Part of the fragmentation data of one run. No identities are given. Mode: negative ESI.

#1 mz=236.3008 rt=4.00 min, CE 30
96.9600 | 1.000
79.9573 | 0.729
80.9652 | 0.521
196.0287 | 0.257
90.0280 | 0.143

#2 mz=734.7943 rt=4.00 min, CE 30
514.2861 | 1.000
199.7368 | 0.921
97.7085 | 0.904
207.0147 | 0.871
159.4960 | 0.862
94.5708 | 0.811
118.6255 | 0.796
148.2866 | 0.787
140.8503 | 0.757

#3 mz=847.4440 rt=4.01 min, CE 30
514.2822 | 1.000
332.1532 | 0.118
515.2858 | 0.097

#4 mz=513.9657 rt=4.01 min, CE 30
57.1436 | 1.000

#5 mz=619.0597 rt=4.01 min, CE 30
233.9543 | 1.000
404.8491 | 0.822
85.9848 | 0.799

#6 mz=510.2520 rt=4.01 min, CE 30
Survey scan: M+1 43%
510.2511 | 1.000
56.6957 | 0.043

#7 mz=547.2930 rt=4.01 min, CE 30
547.2925 | 1.000
60.8115 | 0.042

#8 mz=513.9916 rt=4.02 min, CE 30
514.2825 | 1.000
514.4844 | 0.007
514.0808 | 0.007
514.4429 | 0.007

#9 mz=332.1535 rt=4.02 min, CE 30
332.1529 | 1.000
251.1647 | 0.055
80.9650 | 0.049
124.0070 | 0.006

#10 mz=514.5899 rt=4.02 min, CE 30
57.1436 | 1.000

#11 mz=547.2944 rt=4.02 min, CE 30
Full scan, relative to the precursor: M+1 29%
547.2924 | 1.000
547.5155 | 0.006
547.0702 | 0.006
547.4648 | 0.005

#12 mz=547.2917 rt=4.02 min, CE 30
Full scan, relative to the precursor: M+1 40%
547.2930 | 1.000
60.8115 | 0.043

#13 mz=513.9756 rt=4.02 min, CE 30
514.2824 | 1.000
513.2717 | 0.011
514.4426 | 0.007
514.0807 | 0.006

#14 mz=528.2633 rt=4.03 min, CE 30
528.2621 | 1.000
122.9755 | 0.011

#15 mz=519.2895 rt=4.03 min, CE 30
519.2869 | 1.000
518.2877 | 0.369
519.0816 | 0.007
519.4915 | 0.006

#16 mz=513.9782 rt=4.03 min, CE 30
514.2825 | 1.000
513.2711 | 0.018
514.0806 | 0.006
514.4437 | 0.006

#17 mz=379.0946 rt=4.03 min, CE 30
253.1340 | 1.000
80.9651 | 0.107
379.0933 | 0.035

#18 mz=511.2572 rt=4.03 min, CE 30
511.2572 | 1.000
56.9193 | 0.344
128.0712 | 0.031
128.0576 | 0.012

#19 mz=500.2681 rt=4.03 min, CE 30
500.2679 | 1.000
80.9651 | 0.006

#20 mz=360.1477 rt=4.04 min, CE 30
360.1462 | 1.000
124.0071 | 0.020
205.0409 | 0.011
79.9573 | 0.009
316.1588 | 0.006
192.0332 | 0.006

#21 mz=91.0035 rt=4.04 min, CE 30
44.9981 | 1.000

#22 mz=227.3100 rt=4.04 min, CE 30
188.0310 | 1.000
79.9573 | 0.426
80.9653 | 0.087
96.9599 | 0.067
220.9961 | 0.042

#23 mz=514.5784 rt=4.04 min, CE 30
57.1436 | 1.000

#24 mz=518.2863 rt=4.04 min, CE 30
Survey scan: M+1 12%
518.2867 | 1.000
517.2864 | 0.376
518.4924 | 0.007
518.0804 | 0.005

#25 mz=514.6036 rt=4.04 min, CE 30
514.2825 | 1.000
514.4824 | 0.008
514.0801 | 0.007
514.4438 | 0.006

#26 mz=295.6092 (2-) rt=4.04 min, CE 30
295.6082 | 1.000
96.9599 | 0.118
493.2448 | 0.066
494.2533 | 0.062
495.2592 | 0.016
492.2411 | 0.015
98.9560 | 0.007
79.9572 | 0.006

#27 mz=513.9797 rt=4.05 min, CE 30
57.1436 | 1.000

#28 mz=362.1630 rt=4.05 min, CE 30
362.1625 | 1.000
124.0071 | 0.014

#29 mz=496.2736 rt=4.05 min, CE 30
496.2725 | 1.000
55.1424 | 0.039
124.0081 | 0.005

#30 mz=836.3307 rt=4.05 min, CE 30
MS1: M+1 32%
514.2828 | 1.000
321.0430 | 0.930
515.2866 | 0.083
322.0461 | 0.044
241.0865 | 0.033

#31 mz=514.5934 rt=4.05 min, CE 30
57.1436 | 1.000

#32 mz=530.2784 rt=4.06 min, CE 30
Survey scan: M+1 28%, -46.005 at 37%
530.2770 | 1.000
58.9208 | 0.042

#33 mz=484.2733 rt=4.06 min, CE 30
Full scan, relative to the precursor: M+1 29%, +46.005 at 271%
484.2724 | 1.000
53.8090 | 0.043

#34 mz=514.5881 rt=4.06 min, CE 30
57.1436 | 1.000

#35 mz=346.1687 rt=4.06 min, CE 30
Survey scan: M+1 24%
346.1681 | 1.000
79.9572 | 0.018
192.0336 | 0.017
262.1124 | 0.010
261.1049 | 0.009
150.9935 | 0.009
276.0908 | 0.006
179.0260 | 0.006

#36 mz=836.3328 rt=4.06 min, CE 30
514.2826 | 1.000
321.0429 | 0.991
515.2861 | 0.093
322.0461 | 0.062
512.2687 | 0.037
241.0865 | 0.036
513.2730 | 0.025
323.0419 | 0.022

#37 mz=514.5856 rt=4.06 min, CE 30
57.1436 | 1.000

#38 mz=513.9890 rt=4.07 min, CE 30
57.0311 | 1.000

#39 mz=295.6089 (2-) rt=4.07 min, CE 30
297.1184 | 1.000
96.9599 | 0.229
495.2590 | 0.132
496.2688 | 0.102
295.6087 | 0.093
297.6159 | 0.057
494.2563 | 0.034
497.2779 | 0.032
98.9557 | 0.027
80.9648 | 0.025

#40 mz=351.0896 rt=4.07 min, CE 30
271.0604 | 1.000
271.0970 | 0.739
336.0300 | 0.498
351.0916 | 0.376
271.1341 | 0.217
79.9572 | 0.102
199.0065 | 0.070
256.0731 | 0.053
80.9651 | 0.044
272.0637 | 0.039
151.0400 | 0.037
151.0036 | 0.031
121.0291 | 0.020

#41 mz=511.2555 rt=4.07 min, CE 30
56.9193 | 1.000
511.2574 | 0.791
128.0714 | 0.077
128.0578 | 0.030

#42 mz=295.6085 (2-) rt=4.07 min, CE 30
295.6082 | 1.000
96.9599 | 0.073
494.2548 | 0.066
495.2592 | 0.018
297.1182 | 0.017
496.2669 | 0.015
492.2434 | 0.009
98.9557 | 0.008

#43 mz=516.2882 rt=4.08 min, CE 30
516.2839 | 1.000
515.2860 | 0.478
516.4878 | 0.007
516.0811 | 0.006

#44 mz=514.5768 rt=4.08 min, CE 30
57.1436 | 1.000

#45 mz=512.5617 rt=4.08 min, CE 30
56.9196 | 1.000
56.9158 | 0.125

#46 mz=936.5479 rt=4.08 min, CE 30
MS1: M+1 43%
514.2818 | 1.000
512.2673 | 0.515
513.2711 | 0.137
515.2858 | 0.070
137.0239 | 0.021

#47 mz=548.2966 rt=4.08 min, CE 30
548.2969 | 1.000
60.9231 | 0.040
60.9188 | 0.006
372.1850 | 0.005

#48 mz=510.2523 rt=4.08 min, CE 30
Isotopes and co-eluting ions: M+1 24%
510.2511 | 1.000
56.6957 | 0.043

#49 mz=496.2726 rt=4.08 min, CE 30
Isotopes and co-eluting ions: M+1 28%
496.2713 | 1.000
496.4640 | 0.007
496.0809 | 0.007
496.1186 | 0.005

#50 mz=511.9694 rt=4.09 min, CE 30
56.9196 | 1.000
56.9157 | 0.130

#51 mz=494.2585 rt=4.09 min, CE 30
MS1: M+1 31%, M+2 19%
494.2532 | 1.000
54.9183 | 0.046
464.3009 | 0.021

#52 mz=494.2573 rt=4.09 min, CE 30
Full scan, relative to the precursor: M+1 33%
494.2539 | 1.000
54.9183 | 0.045
464.3015 | 0.017

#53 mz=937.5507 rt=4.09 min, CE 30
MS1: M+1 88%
514.2817 | 1.000
512.2675 | 0.746
513.2706 | 0.539
515.2855 | 0.508
516.2844 | 0.038

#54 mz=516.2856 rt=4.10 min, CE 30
221.7651 | 1.000
474.2311 | 0.985
124.0066 | 0.933
80.9649 | 0.929
459.2453 | 0.913
96.9599 | 0.860
394.1786 | 0.857
292.9615 | 0.804
217.2074 | 0.799
377.0724 | 0.783

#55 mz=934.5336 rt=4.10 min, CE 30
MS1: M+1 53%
512.2672 | 1.000
513.2707 | 0.052
514.2816 | 0.035

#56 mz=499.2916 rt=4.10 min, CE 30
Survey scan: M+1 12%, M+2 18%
499.2889 | 1.000
407.2989 | 0.010

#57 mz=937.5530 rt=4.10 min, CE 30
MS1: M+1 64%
514.2819 | 1.000
512.2677 | 0.854
513.2709 | 0.602
515.2854 | 0.482
516.2869 | 0.033

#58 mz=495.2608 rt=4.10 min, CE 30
495.2574 | 1.000
55.0298 | 0.043
465.3049 | 0.017
464.3007 | 0.011
435.1488 | 0.009
432.1201 | 0.008
54.9183 | 0.005

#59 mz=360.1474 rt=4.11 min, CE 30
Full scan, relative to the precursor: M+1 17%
360.1467 | 1.000
124.0071 | 0.030
342.1368 | 0.018
205.0413 | 0.014
79.9573 | 0.011
316.1587 | 0.010

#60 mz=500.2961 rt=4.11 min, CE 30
500.2871 | 1.000
499.2913 | 0.207
500.4832 | 0.006
500.0925 | 0.005

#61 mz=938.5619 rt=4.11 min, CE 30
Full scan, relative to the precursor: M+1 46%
514.2817 | 1.000
515.2855 | 0.169
513.2708 | 0.153
512.2675 | 0.116
516.2841 | 0.085
498.2881 | 0.047

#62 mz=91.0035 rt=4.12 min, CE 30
44.9981 | 1.000

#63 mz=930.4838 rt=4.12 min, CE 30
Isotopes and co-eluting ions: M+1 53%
514.2820 | 1.000
512.2676 | 0.141
513.2709 | 0.123
515.2850 | 0.070
498.2889 | 0.040

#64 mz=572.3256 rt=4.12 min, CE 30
572.3250 | 1.000
451.2835 | 0.021
80.9652 | 0.009
120.0127 | 0.008
514.2807 | 0.007

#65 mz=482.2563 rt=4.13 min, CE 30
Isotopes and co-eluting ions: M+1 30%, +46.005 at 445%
482.2574 | 1.000
124.0071 | 0.010
80.9653 | 0.007
321.2072 | 0.005

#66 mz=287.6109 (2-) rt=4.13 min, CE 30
287.6108 | 1.000
96.9599 | 0.100
478.2619 | 0.095
80.9650 | 0.062
494.2536 | 0.054
479.2665 | 0.021
79.9573 | 0.017
495.2603 | 0.016
493.2447 | 0.016
227.2993 | 0.010
241.0822 | 0.008
492.2379 | 0.006
477.2477 | 0.005

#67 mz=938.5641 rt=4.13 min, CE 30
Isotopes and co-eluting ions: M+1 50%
514.2820 | 1.000
513.2710 | 0.129
512.2672 | 0.109
515.2859 | 0.103
498.2878 | 0.069
516.2847 | 0.036

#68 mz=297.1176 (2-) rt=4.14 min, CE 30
297.1176 | 1.000
96.9599 | 0.109
496.2727 | 0.093
497.2771 | 0.028

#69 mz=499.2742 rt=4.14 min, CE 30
499.2900 | 1.000
498.2882 | 0.188
499.0964 | 0.007
499.4821 | 0.006

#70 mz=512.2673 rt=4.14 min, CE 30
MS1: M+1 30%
512.2668 | 1.000
56.9196 | 0.044
56.9157 | 0.006

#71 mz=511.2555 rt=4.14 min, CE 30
511.2559 | 1.000
56.9194 | 0.615
128.0715 | 0.038
128.0579 | 0.014

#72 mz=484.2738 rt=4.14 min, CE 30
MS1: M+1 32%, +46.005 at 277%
484.2742 | 1.000
79.9574 | 0.007
403.2466 | 0.006
80.9655 | 0.005

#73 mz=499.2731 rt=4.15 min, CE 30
499.2901 | 1.000
498.2883 | 0.281
499.4829 | 0.006
499.0964 | 0.006

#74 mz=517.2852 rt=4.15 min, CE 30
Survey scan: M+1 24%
517.2849 | 1.000
516.2852 | 0.171
517.4897 | 0.007
517.0820 | 0.006
517.1225 | 0.006

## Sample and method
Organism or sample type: Mus musculus
Mass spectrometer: Thermo Orbitrap Exploris 120
Preparation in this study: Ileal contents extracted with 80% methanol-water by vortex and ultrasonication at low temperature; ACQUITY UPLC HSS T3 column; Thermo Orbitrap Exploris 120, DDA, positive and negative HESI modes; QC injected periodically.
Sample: time: 8 weeks; treatment: saline control (gavage); strain: C57BL/6J; extract: 80% methanol-water; material: ileal contents; dose: 0 mg/kg
Dataset: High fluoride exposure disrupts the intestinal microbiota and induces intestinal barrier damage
